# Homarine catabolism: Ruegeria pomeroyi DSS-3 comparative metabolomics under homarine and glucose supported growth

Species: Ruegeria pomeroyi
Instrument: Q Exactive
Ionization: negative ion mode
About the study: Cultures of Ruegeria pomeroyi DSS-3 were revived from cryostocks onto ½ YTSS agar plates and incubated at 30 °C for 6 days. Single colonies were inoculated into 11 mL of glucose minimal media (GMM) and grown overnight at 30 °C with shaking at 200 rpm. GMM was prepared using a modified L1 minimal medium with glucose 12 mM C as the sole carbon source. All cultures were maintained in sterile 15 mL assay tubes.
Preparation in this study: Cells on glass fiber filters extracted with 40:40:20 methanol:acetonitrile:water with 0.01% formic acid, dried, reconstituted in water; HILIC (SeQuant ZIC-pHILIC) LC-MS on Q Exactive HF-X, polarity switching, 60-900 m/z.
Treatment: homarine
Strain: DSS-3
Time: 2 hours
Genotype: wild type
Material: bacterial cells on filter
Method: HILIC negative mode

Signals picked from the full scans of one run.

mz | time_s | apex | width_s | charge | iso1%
188.0935 | 1337 | 3.6e4 | 5 | - | -
172.0508 | 1338 | 3.4e4 | 11 | - | -
199.1699 | 1339 | 5.0e4 | 117 | - | -
336.8988 | 1339 | 4.3e4 | 10 | - | -
180.0772 | 1339 | 4.2e4 | 27 | - | -
200.0573 | 1339 | 3.9e4 | 8 | - | -
61.0165 | 1340 | 1.6e5 | 9 | - | -
183.0669 | 1340 | 4.5e4 | 17 | - | -
226.8232 | 1340 | 4.4e4 | 12 | - | -
115.0290 | 1340 | 4.1e4 | 8 | - | -
108.0443 | 1340 | 3.9e4 | 5 | - | -
143.0452 | 1340 | 3.7e4 | 6 | - | -
168.0772 | 1340 | 3.5e4 | 13 | - | -
244.9056 | 1340 | 3.4e4 | 14 | - | -
162.9592 | 1341 | 1.6e5 | 140 | - | -
88.9868 | 1341 | 5.1e4 | 30 | - | -
154.9464 | 1342 | 1.5e5 | 130 | - | -
112.0028 | 1342 | 4.2e4 | 25 | - | -
79.0289 | 1342 | 3.7e4 | 7 | - | -
61.0085 | 1344 | 5.6e4 | 5 | - | -
153.0297 | 1344 | 4.8e4 | 28 | - | -
162.0777 | 1347 | 6.0e4 | 35 | - | -
203.0569 | 1347 | 5.0e4 | 15 | - | -
160.9092 | 1347 | 4.7e4 | 59 | - | -
93.0446 | 1347 | 3.4e4 | 15 | - | -
61.0170 | 1349 | 2.3e5 | 5 | - | -
232.9244 | 1349 | 4.3e4 | 14 | - | -
328.8789 | 1349 | 3.6e4 | 6 | - | -
194.9392 | 1350 | 5.0e4 | 31 | - | -
248.9732 | 1350 | 4.3e4 | 11 | - | -
61.0166 | 1351 | 2.5e5 | 6 | - | -
255.1001 | 1351 | 3.8e4 | 15 | - | -
176.0571 | 1352 | 3.5e4 | 6 | - | -
210.0781 | 1353 | 5.9e4 | 10 | - | -
220.0837 | 1354 | 4.8e4 | 5 | - | -
225.0890 | 1354 | 4.0e4 | 19 | - | -
61.0045 | 1354 | 3.9e4 | 7 | - | -
283.6374 | 1354 | 3.8e4 | 39 | - | -
228.9316 | 1355 | 7.3e4 | 35 | - | -
122.0713 | 1355 | 3.8e4 | 30 | - | -
153.0660 | 1355 | 3.7e4 | 11 | - | -
108.0385 | 1357 | 7.4e4 | 21 | - | -
61.0083 | 1357 | 6.2e4 | 14 | - | -
167.0567 | 1357 | 5.3e4 | 14 | - | -
228.0695 | 1357 | 4.5e4 | 31 | - | -
125.0709 | 1357 | 4.0e4 | 7 | - | -
121.0589 | 1359 | 4.0e4 | 10 | - | -
182.0563 | 1360 | 5.0e4 | 40 | - | -
126.0186 | 1360 | 4.0e4 | 26 | - | -
214.0804 | 1362 | 1.2e5 | 72 | - | -
168.0771 | 1362 | 4.9e4 | 20 | - | -
61.1153 | 1363 | 1.3e5 | 14 | - | -
96.9836 | 1363 | 5.1e4 | 65 | - | -
204.9128 | 1363 | 4.8e4 | 10 | - | -
207.0883 | 1363 | 4.1e4 | 35 | - | -
213.0735 | 1364 | 1.3e5 | 12 | - | -
232.9244 | 1364 | 4.6e4 | 13 | - | -
61.0262 | 1365 | 6.3e4 | 38 | - | -
88.9868 | 1365 | 5.2e4 | 10 | - | -
174.9540 | 1365 | 4.0e4 | 27 | - | -
61.0169 | 1366 | 1.1e5 | 7 | - | -
173.9567 | 1366 | 6.3e4 | 132 | - | -
94.0398 | 1369 | 6.0e4 | 20 | - | -
61.0264 | 1369 | 5.6e4 | 16 | - | -
112.0504 | 1369 | 4.1e4 | 9 | - | -
136.0143 | 1369 | 4.1e4 | 17 | - | -
314.8862 | 1369 | 4.0e4 | 30 | - | -
178.0726 | 1369 | 4.0e4 | 11 | - | -
120.0191 | 1369 | 1.2e5 | 10 | - | -
215.0684 | 1369 | 3.8e4 | 21 | - | -
118.0079 | 1370 | 6.9e4 | 51 | - | -
149.0540 | 1370 | 5.7e4 | 18 | - | -
328.8792 | 1370 | 5.5e4 | 15 | - | -
135.0383 | 1370 | 5.0e4 | 6 | - | -
98.9656 | 1370 | 4.0e4 | 10 | - | -
217.0728 | 1371 | 5.5e4 | 6 | - | -
61.0272 | 1371 | 4.9e4 | 8 | - | -
152.0820 | 1371 | 3.5e4 | 7 | - | -
131.0353 | 1372 | 4.2e5 | 24 | 1 | 9
117.0197 | 1372 | 5.8e4 | 5 | - | -
152.0344 | 1372 | 4.7e4 | 10 | - | -
172.0508 | 1372 | 3.7e4 | 11 | - | -
92.0130 | 1372 | 3.5e4 | 10 | - | -
115.0753 | 1373 | 2.0e5 | 27 | - | -
91.0208 | 1373 | 1.6e5 | 247 | - | -
61.0141 | 1373 | 7.5e4 | 19 | - | -
107.0370 | 1373 | 5.4e4 | 22 | - | -
226.0730 | 1373 | 4.3e4 | 6 | - | -
298.9136 | 1373 | 4.2e4 | 7 | - | -
204.9127 | 1375 | 3.9e4 | 9 | - | -
103.0388 | 1376 | 4.5e4 | 14 | - | -
115.0137 | 1377 | 7.0e4 | 7 | - | -
93.0275 | 1377 | 3.4e4 | 10 | - | -
133.0396 | 1378 | 1.8e5 | 16 | - | -
176.0821 | 1378 | 5.8e4 | 34 | - | -
213.0736 | 1379 | 1.1e5 | 10 | - | -
124.0505 | 1380 | 3.6e5 | 39 | - | -
138.0298 | 1381 | 1.7e5 | 8 | - | -
61.0167 | 1381 | 1.2e5 | 10 | - | -
262.9074 | 1381 | 1.1e5 | 41 | - | -
